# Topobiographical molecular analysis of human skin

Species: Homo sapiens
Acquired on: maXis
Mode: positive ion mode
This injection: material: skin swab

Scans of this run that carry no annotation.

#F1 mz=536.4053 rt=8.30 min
109.097, 12
141.111, 12
173.152, 22
269.717, 18
335.887, 12
365.146, 12
405.328, 15
510.888, 19
513.375, 14
524.905, 40
525.407, 17
525.915, 16
533.349, 21
533.417, 76
533.853, 16
533.922, 100
534.413, 24
536.400, 78

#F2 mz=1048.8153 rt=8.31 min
115.071, 7
289.227, 7
289.251, 7
291.250, 6
455.238, 6
484.370, 7
521.200, 6
523.336, 6
574.896, 7
792.525, 8
1006.429, 6
1023.728, 8
1025.720, 6
1027.835, 6
1043.721, 10
1044.722, 17
1045.712, 17
1048.802, 100

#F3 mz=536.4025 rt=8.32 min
107.961, 18
115.079, 20
170.154, 16
173.154, 27
232.185, 17
342.276, 19
502.374, 17
510.893, 37
523.841, 21
525.411, 79
525.905, 34
526.410, 18
532.843, 26
533.352, 43
533.419, 98
533.921, 100
534.416, 46
536.398, 96

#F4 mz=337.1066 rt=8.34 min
297.880, 5
337.104, 100

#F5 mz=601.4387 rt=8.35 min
157.121, 22
251.183, 13
261.708, 17
262.179, 11
290.721, 12
293.203, 11
328.755, 11
365.130, 12
429.300, 11
589.942, 59
590.439, 37
591.436, 13
592.925, 15
593.420, 14
598.450, 52
598.954, 70
599.449, 41
601.431, 100

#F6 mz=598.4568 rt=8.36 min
157.120, 16
158.125, 9
233.176, 8
235.155, 8
251.178, 8
273.212, 8
325.196, 8
377.790, 9
444.297, 10
589.939, 42
590.440, 19
590.942, 12
592.913, 12
595.916, 14
596.418, 11
596.467, 8
596.507, 26
598.450, 100

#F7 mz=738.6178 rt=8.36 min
115.118, 7
117.087, 8
145.121, 100
146.125, 8
173.155, 14
175.136, 10
193.141, 9
217.176, 22
289.235, 38
290.237, 9
315.199, 7
361.291, 19
433.357, 19
505.406, 15
577.477, 8
690.924, 7
721.577, 27
735.498, 7

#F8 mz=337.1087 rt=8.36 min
150.063, 90
177.159, 95
200.859, 95
268.963, 100
300.876, 100
335.215, 81

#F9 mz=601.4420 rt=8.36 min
115.076, 15
117.092, 15
157.122, 32
215.162, 13
245.177, 11
262.198, 17
290.738, 16
331.252, 11
429.282, 18
589.932, 17
590.438, 39
590.944, 16
592.404, 15
592.919, 20
598.453, 46
598.952, 93
599.453, 61
601.435, 100

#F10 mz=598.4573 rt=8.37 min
117.091, 5
157.119, 13
173.153, 5
206.139, 4
233.175, 10
290.726, 7
377.790, 5
589.938, 31
590.440, 37
590.945, 10
591.434, 4
592.416, 15
593.422, 6
595.910, 17
596.416, 10
596.501, 11
596.919, 6
598.453, 100

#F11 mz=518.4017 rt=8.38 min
115.110, 13
117.089, 11
173.153, 27
175.129, 14
185.131, 7
231.192, 10
233.171, 9
243.174, 19
269.717, 21
270.219, 10
289.234, 12
298.735, 10
510.890, 100
511.392, 60
511.894, 24
513.369, 38
513.872, 15
518.395, 12

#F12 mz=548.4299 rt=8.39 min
115.109, 8
173.154, 15
175.132, 8
214.152, 8
231.197, 8
241.198, 8
269.717, 8
301.219, 12
327.759, 8
511.880, 7
539.914, 65
540.414, 32
540.912, 18
541.418, 9
542.390, 10
542.895, 11
543.394, 11
548.426, 100

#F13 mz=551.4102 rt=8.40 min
115.110, 23
117.091, 18
173.155, 39
175.130, 19
231.197, 22
269.718, 46
298.737, 21
327.763, 25
539.907, 70
540.417, 97
540.914, 40
542.387, 62
542.894, 39
543.394, 30
548.428, 45
548.928, 100
549.427, 73
551.402, 73

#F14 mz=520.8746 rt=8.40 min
115.111, 28
173.153, 40
185.131, 11
232.206, 11
233.178, 13
269.718, 19
272.194, 12
298.737, 17
301.219, 20
510.890, 100
511.393, 69
511.895, 44
513.368, 49
513.870, 35
514.375, 23
518.396, 32
518.901, 13
520.876, 34

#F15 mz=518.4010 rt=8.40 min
115.111, 12
117.090, 18
173.153, 37
185.132, 12
231.194, 19
241.202, 19
269.719, 16
272.197, 12
298.735, 12
299.237, 12
405.312, 15
502.400, 14
510.891, 100
511.390, 50
511.891, 18
512.398, 12
513.366, 44
513.867, 15

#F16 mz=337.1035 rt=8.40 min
114.090, 5
123.115, 5
125.102, 4
151.098, 4
163.147, 12
167.141, 5
171.154, 5
253.018, 5
303.310, 5
321.310, 5
337.104, 100

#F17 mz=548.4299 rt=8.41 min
115.110, 14
117.091, 11
173.152, 35
175.132, 10
214.152, 9
231.195, 14
233.173, 11
243.175, 14
269.717, 14
298.737, 14
299.242, 9
356.781, 8
539.912, 96
540.416, 44
540.914, 26
542.390, 17
542.891, 8
548.427, 100

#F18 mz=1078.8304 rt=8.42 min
117.094, 5
173.151, 8
231.192, 2
290.247, 3
291.213, 6
295.880, 3
337.117, 3
362.760, 3
365.336, 3
377.188, 3
405.323, 4
446.278, 3
455.939, 3
554.399, 3
681.530, 3
806.966, 3
890.563, 3
1078.820, 100

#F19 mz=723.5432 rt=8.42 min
115.075, 9
117.089, 14
145.122, 8
215.125, 8
231.166, 10
237.159, 8
291.211, 12
309.165, 8
311.288, 9
337.112, 15
349.799, 8
387.799, 9
389.252, 10
447.297, 9
715.037, 9
721.315, 22
721.534, 9
723.540, 100

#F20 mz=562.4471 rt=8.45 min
115.110, 11
173.155, 15
177.111, 8
231.192, 12
253.879, 7
281.203, 7
313.257, 7
398.338, 7
412.101, 7
486.876, 7
540.417, 8
553.927, 25
554.430, 21
558.887, 19
559.396, 27
559.892, 27
560.376, 15
562.442, 100

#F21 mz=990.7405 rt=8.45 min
107.967, 6
173.154, 9
203.128, 6
231.191, 7
232.188, 5
285.107, 5
370.893, 6
512.198, 5
553.387, 5
553.901, 6
862.262, 5
892.643, 4
949.684, 3
950.698, 4
951.681, 4
966.980, 6
977.978, 5
990.733, 100

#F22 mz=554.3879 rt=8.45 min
115.110, 12
173.152, 18
185.134, 7
214.154, 13
231.195, 10
243.175, 14
272.196, 11
301.215, 7
301.718, 8
330.237, 5
542.388, 20
542.890, 34
543.390, 16
550.902, 67
551.404, 100
551.906, 73
552.405, 27
554.383, 46

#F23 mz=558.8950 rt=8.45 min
115.110, 19
173.152, 20
289.139, 11
289.235, 11
309.209, 12
312.754, 10
338.227, 21
367.245, 10
396.289, 12
445.852, 11
540.407, 10
550.370, 40
550.882, 34
551.375, 19
553.924, 20
554.426, 17
557.379, 10
558.890, 100

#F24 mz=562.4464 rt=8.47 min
115.077, 5
115.110, 5
173.151, 19
231.194, 8
539.911, 8
540.412, 6
550.379, 7
550.888, 16
551.379, 11
552.375, 5
553.927, 27
554.430, 12
554.930, 9
558.887, 11
559.391, 19
559.893, 32
560.390, 10
562.439, 100

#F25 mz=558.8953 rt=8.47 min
115.110, 12
117.090, 8
173.151, 21
175.135, 8
231.191, 15
232.200, 8
251.160, 8
280.179, 11
291.086, 7
309.202, 8
550.378, 38
550.876, 24
551.378, 13
551.884, 8
553.925, 18
554.425, 16
555.888, 12
558.890, 100

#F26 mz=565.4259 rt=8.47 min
115.113, 17
173.151, 6
406.313, 7
539.913, 10
540.418, 7
542.393, 9
553.926, 17
554.426, 15
554.930, 13
561.877, 8
562.368, 11
562.438, 64
562.866, 14
562.942, 100
562.997, 8
563.030, 6
563.444, 40
565.420, 75

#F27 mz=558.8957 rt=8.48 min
115.112, 10
117.090, 11
173.152, 15
231.192, 11
251.150, 6
280.178, 12
289.237, 6
367.249, 6
399.815, 8
550.373, 26
550.874, 28
551.377, 14
551.872, 10
552.363, 7
553.926, 22
554.434, 9
555.379, 10
558.889, 100

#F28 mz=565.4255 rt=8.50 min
117.089, 6
173.153, 25
231.195, 9
289.237, 8
539.914, 12
540.416, 12
542.888, 9
553.926, 21
554.431, 18
554.929, 8
555.433, 7
561.867, 9
562.370, 17
562.439, 54
562.874, 14
562.942, 100
563.444, 60
565.420, 75

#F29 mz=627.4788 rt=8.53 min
175.129, 15
301.210, 11
314.201, 13
429.282, 12
553.884, 23
575.368, 13
575.873, 11
618.965, 29
619.462, 13
620.079, 11
620.470, 13
621.327, 11
624.793, 26
624.933, 11
625.128, 14
625.450, 28
625.939, 16
627.470, 100

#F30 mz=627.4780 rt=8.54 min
157.121, 11
215.161, 10
272.221, 7
305.202, 6
477.677, 6
553.377, 13
553.886, 13
618.412, 6
618.960, 29
619.460, 31
621.439, 11
623.837, 7
623.949, 6
624.796, 15
624.942, 16
625.129, 15
625.441, 27
627.471, 100

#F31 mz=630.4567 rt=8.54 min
115.078, 9
157.122, 34
290.725, 12
295.189, 9
319.749, 16
328.200, 9
487.321, 9
618.965, 29
619.461, 12
619.961, 12
621.936, 10
626.766, 13
627.050, 11
627.471, 49
627.977, 71
628.475, 57
628.753, 9
630.454, 100

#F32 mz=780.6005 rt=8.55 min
95.084, 8
115.110, 13
117.093, 7
127.070, 6
173.153, 22
187.145, 6
231.148, 6
232.193, 7
233.173, 12
386.297, 6
427.302, 7
433.228, 7
487.336, 6
580.746, 6
758.259, 7
777.447, 6
778.484, 6
780.591, 100

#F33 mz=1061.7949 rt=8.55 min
159.142, 12
173.152, 100
174.156, 18
175.126, 12
231.195, 88
232.195, 22
233.169, 15
249.204, 12
250.207, 9
289.234, 41
290.242, 11
291.215, 15
307.245, 23
347.280, 22
349.255, 12
405.322, 19
521.402, 9
1061.790, 22

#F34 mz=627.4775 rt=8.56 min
99.082, 7
115.076, 8
117.090, 11
157.121, 11
215.166, 6
233.174, 6
272.198, 6
371.238, 6
618.954, 16
619.453, 10
619.963, 8
621.437, 8
624.797, 13
624.942, 18
625.121, 7
625.452, 9
625.951, 9
627.471, 100

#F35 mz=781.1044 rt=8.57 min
115.112, 10
117.092, 13
173.152, 22
174.163, 6
175.133, 10
232.199, 9
247.152, 6
311.294, 8
324.154, 7
325.020, 6
337.104, 9
435.802, 6
501.947, 7
554.380, 6
701.227, 8
742.715, 8
772.578, 10
781.095, 100

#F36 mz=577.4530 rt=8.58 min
115.112, 12
160.142, 4
173.152, 11
174.155, 4
175.132, 4
214.155, 7
231.193, 9
269.721, 4
298.738, 7
337.106, 5
354.264, 4
568.934, 36
569.434, 20
569.925, 5
571.406, 16
571.914, 6
575.404, 4
577.447, 100

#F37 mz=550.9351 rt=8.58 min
115.112, 17
117.091, 9
173.153, 56
231.193, 14
269.721, 11
298.738, 10
327.760, 9
539.912, 82
540.413, 71
540.916, 28
541.417, 9
542.390, 44
542.892, 28
543.394, 10
547.919, 9
548.425, 100
548.928, 77
549.428, 28

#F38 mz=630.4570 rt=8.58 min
115.075, 9
117.092, 10
157.121, 23
173.158, 12
175.132, 10
233.174, 8
264.179, 11
272.192, 12
273.198, 9
429.286, 12
618.961, 9
619.459, 10
619.965, 9
621.433, 10
627.476, 100
627.977, 69
628.472, 59
630.453, 83

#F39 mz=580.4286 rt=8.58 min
173.152, 32
231.190, 14
233.176, 10
243.176, 11
269.715, 15
298.739, 17
357.271, 10
568.929, 51
569.434, 35
569.935, 14
570.419, 11
571.413, 17
571.913, 16
572.421, 11
577.447, 73
577.948, 100
578.447, 42
580.425, 84

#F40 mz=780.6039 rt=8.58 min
99.080, 4
115.109, 7
117.092, 7
173.152, 13
175.131, 4
231.196, 8
233.178, 5
269.717, 5
290.260, 5
310.231, 4
320.228, 4
337.101, 6
367.158, 5
481.378, 4
503.119, 4
565.340, 4
632.933, 5
780.593, 100

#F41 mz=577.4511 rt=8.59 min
115.111, 7
117.090, 4
173.152, 10
214.154, 3
231.194, 8
233.173, 4
269.718, 9
298.741, 5
327.757, 3
328.261, 3
356.783, 5
568.934, 34
569.437, 19
569.936, 15
570.443, 3
571.413, 6
571.913, 10
577.447, 100

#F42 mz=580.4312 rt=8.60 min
115.110, 20
173.153, 24
175.132, 9
214.153, 8
231.194, 7
233.170, 12
269.716, 13
405.320, 7
568.933, 28
569.436, 29
569.936, 17
570.443, 8
571.406, 16
571.915, 7
577.445, 91
577.948, 72
578.448, 46
580.425, 100

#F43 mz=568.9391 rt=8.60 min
115.110, 45
117.090, 50
173.155, 67
231.196, 26
232.193, 29
233.174, 29
243.171, 52
269.720, 100
270.719, 24
272.196, 23
289.234, 34
298.734, 24
298.766, 31
327.761, 70
347.278, 44
356.787, 23
539.913, 29
561.405, 23

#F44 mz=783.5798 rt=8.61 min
115.112, 13
117.089, 12
157.117, 9
173.151, 30
231.190, 9
233.174, 8
243.186, 7
291.216, 6
326.280, 6
485.358, 5
679.455, 5
772.073, 10
774.572, 7
780.595, 78
780.895, 5
781.096, 100
781.595, 44
783.573, 78

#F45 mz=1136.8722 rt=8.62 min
115.071, 4
159.137, 6
173.150, 8
185.886, 4
231.186, 8
234.899, 5
291.210, 5
347.272, 3
713.495, 4
714.541, 4
830.608, 4
970.552, 4
1110.686, 4
1136.868, 100

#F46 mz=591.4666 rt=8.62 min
115.111, 12
173.153, 20
231.195, 10
289.181, 9
320.249, 8
330.748, 7
367.760, 8
579.903, 12
582.946, 12
583.447, 20
587.755, 8
587.906, 11
588.406, 23
588.911, 17
589.414, 13
589.880, 12
589.917, 8
591.462, 100

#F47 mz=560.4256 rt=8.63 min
115.074, 19
115.111, 33
117.090, 44
173.154, 100
175.131, 63
176.136, 12
204.155, 14
231.193, 39
232.196, 15
233.172, 65
261.206, 18
289.239, 16
291.216, 28
349.255, 27
407.296, 15
465.336, 13
523.385, 11
560.422, 13

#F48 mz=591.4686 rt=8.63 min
115.108, 8
117.091, 7
173.151, 6
174.152, 5
231.189, 9
249.203, 4
568.925, 7
579.922, 4
580.413, 6
582.955, 17
583.450, 12
583.949, 8
587.904, 17
588.413, 15
588.543, 4
588.905, 10
589.419, 5
591.462, 100

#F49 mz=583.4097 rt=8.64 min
115.110, 11
117.091, 6
173.153, 17
214.154, 13
231.194, 6
233.170, 5
243.175, 9
272.196, 4
301.219, 6
571.412, 12
571.913, 18
572.413, 15
572.916, 8
579.922, 76
580.424, 100
580.926, 64
581.428, 29
583.405, 43

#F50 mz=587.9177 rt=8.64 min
117.090, 16
163.130, 11
173.152, 32
191.022, 11
231.196, 15
269.721, 13
367.237, 15
475.331, 12
568.929, 16
579.397, 26
579.902, 20
580.397, 16
580.764, 27
582.949, 39
583.454, 18
584.418, 15
586.096, 27
587.913, 100

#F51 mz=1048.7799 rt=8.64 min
115.079, 10
173.152, 8
231.194, 9
240.237, 7
515.777, 7
582.894, 5
713.797, 7
963.034, 7
1007.711, 10
1048.773, 100

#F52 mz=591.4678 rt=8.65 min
115.111, 3
117.090, 3
173.153, 7
231.193, 2
233.175, 4
243.171, 3
251.174, 3
580.394, 2
582.950, 15
583.451, 11
583.951, 3
587.912, 6
588.413, 10
588.910, 10
589.411, 7
589.888, 2
589.916, 2
591.462, 100

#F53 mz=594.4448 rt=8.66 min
115.109, 9
117.091, 10
173.153, 11
233.178, 4
269.717, 5
289.238, 5
569.437, 6
569.945, 4
582.947, 13
583.449, 27
583.948, 4
590.888, 14
591.381, 14
591.461, 100
591.898, 12
591.965, 76
592.465, 69
594.440, 86

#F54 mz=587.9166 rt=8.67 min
115.109, 19
117.089, 7
173.151, 19
231.194, 7
280.183, 5
292.738, 4
309.203, 5
568.935, 5
569.430, 5
579.394, 19
579.900, 9
580.398, 9
580.899, 6
582.947, 17
583.453, 12
584.411, 14
584.914, 8
587.913, 100

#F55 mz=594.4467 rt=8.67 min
115.110, 10
117.090, 5
173.153, 12
231.195, 4
233.171, 4
289.238, 5
569.432, 4
569.942, 9
582.948, 14
583.449, 13
583.949, 9
590.895, 13
591.383, 8
591.461, 68
591.888, 6
591.962, 100
592.466, 64
594.440, 63

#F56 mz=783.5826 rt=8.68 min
115.112, 5
116.116, 4
117.088, 7
118.091, 4
173.152, 15
231.197, 6
233.173, 6
291.209, 8
307.255, 4
371.239, 4
387.269, 4
582.397, 4
582.900, 5
773.583, 4
780.594, 78
781.093, 100
781.596, 46
783.572, 72

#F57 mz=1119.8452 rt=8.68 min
115.111, 14
117.091, 11
173.151, 100
174.158, 22
175.130, 21
191.165, 13
231.194, 83
232.199, 12
233.177, 14
249.205, 13
289.234, 42
290.242, 15
347.277, 41
348.278, 20
365.280, 12
405.313, 13
521.399, 12
1119.834, 43

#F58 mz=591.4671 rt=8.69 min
115.111, 5
117.090, 2
173.153, 10
231.196, 6
233.171, 3
568.929, 2
569.433, 2
579.900, 4
580.397, 2
582.949, 10
583.452, 9
583.951, 4
584.454, 2
587.910, 11
588.413, 13
588.910, 7
589.412, 3
591.462, 100

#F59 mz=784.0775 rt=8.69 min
115.112, 11
116.115, 6
117.088, 13
173.151, 32
174.157, 7
175.133, 5
231.196, 9
232.197, 6
233.171, 6
582.399, 6
772.584, 9
773.075, 5
780.593, 70
780.991, 5
781.094, 100
781.598, 77
782.093, 23
784.076, 33

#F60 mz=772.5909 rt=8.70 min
117.088, 17
146.112, 12
173.153, 41
175.131, 22
231.195, 31
233.173, 24
269.711, 17
297.221, 15
298.739, 20
327.754, 13
349.252, 17
356.791, 19
582.397, 30
582.907, 22
583.401, 15
770.500, 15
770.590, 13
772.581, 100

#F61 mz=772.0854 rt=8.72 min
115.113, 14
173.152, 37
174.158, 14
231.192, 18
233.173, 21
269.720, 25
298.740, 19
327.761, 18
356.783, 21
365.782, 14
386.309, 10
545.368, 14
582.395, 27
582.901, 20
583.898, 12
598.949, 10
667.418, 11
772.081, 100

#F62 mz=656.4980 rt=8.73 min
157.119, 11
158.125, 11
233.173, 12
337.272, 15
339.288, 10
348.762, 11
406.803, 12
429.285, 13
582.404, 51
582.903, 29
583.398, 13
601.522, 10
619.537, 10
647.989, 25
653.964, 12
654.451, 23
654.965, 13
656.493, 100

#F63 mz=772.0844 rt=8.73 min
115.110, 24
116.112, 13
117.090, 17
173.152, 25
231.196, 29
233.175, 18
269.719, 14
272.188, 14
291.215, 13
298.742, 36
328.254, 15
349.256, 17
356.780, 28
368.264, 13
407.310, 14
582.405, 19
582.904, 18
772.078, 100

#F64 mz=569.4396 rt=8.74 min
115.111, 38
117.090, 20
173.153, 100
175.131, 11
214.154, 14
231.194, 38
233.175, 22
243.176, 19
269.718, 29
270.219, 10
272.195, 15
289.237, 14
298.740, 32
299.242, 9
301.216, 11
327.760, 12
328.263, 9
569.436, 57

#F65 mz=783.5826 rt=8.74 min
115.111, 10
117.092, 6
159.138, 5
173.152, 15
174.153, 3
175.133, 4
231.196, 2
233.172, 4
289.236, 2
311.218, 2
371.234, 2
772.079, 3
772.583, 2
775.557, 3
780.593, 77
781.095, 100
781.595, 49
783.575, 71

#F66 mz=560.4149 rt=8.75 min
115.073, 9
115.111, 47
117.090, 34
173.152, 100
174.154, 15
175.132, 57
176.136, 9
203.161, 8
231.194, 21
233.174, 46
234.177, 8
261.206, 8
289.235, 8
291.216, 31
292.218, 9
349.256, 21
407.300, 16
465.342, 14

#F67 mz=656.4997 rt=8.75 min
117.089, 10
157.121, 16
173.152, 7
215.159, 7
231.193, 7
233.173, 11
582.397, 9
582.908, 6
647.983, 24
648.473, 11
648.986, 10
650.462, 8
651.453, 6
653.964, 21
654.378, 9
654.471, 21
654.970, 13
656.493, 100

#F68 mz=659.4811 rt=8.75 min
115.077, 9
140.077, 8
157.121, 21
158.121, 12
233.173, 13
255.164, 9
429.286, 8
506.366, 9
582.906, 10
647.975, 46
648.484, 13
648.984, 10
649.482, 12
656.495, 98
656.998, 96
657.433, 9
657.498, 44
659.476, 100

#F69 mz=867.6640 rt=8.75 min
115.111, 10
117.091, 10
135.116, 3
173.152, 22
174.155, 3
175.132, 8
185.133, 4
231.194, 13
232.195, 3
233.174, 16
289.237, 5
349.259, 5
545.368, 4
582.393, 6
622.413, 3
623.877, 3
833.581, 4
867.656, 100

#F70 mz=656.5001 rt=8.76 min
117.091, 4
157.122, 6
233.174, 4
281.240, 4
320.246, 5
431.263, 5
443.300, 7
582.405, 7
647.978, 20
648.491, 10
648.979, 5
649.466, 5
650.456, 11
653.484, 5
653.958, 17
654.458, 16
654.966, 14
656.495, 100

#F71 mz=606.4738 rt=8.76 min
115.111, 7
117.091, 14
173.153, 14
175.137, 7
214.254, 5
233.176, 6
337.117, 5
345.199, 5
356.782, 5
386.301, 5
444.854, 5
597.952, 23
598.460, 16
599.450, 6
600.419, 6
600.456, 6
600.946, 6
606.466, 100

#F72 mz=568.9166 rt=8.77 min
115.112, 32
117.090, 28
173.152, 100
175.132, 10
214.154, 11
231.193, 36
233.174, 38
241.198, 15
261.707, 10
269.718, 28
272.195, 26
289.237, 13
298.738, 24
301.218, 11
327.760, 20
330.236, 11
347.275, 11
405.319, 12

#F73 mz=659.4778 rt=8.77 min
117.091, 11
157.120, 14
158.127, 10
159.133, 11
175.132, 11
215.166, 10
261.708, 11
331.251, 10
582.402, 9
583.415, 10
648.482, 26
650.464, 12
656.494, 100
656.812, 10
656.933, 11
656.991, 90
657.493, 60
659.473, 84

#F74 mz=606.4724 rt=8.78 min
115.111, 7
117.089, 8
159.136, 2
173.153, 10
174.153, 4
231.193, 4
233.175, 6
269.718, 5
272.192, 3
330.240, 3
359.259, 2
569.420, 2
597.954, 21
598.455, 19
598.953, 6
600.431, 5
600.938, 4
606.468, 100
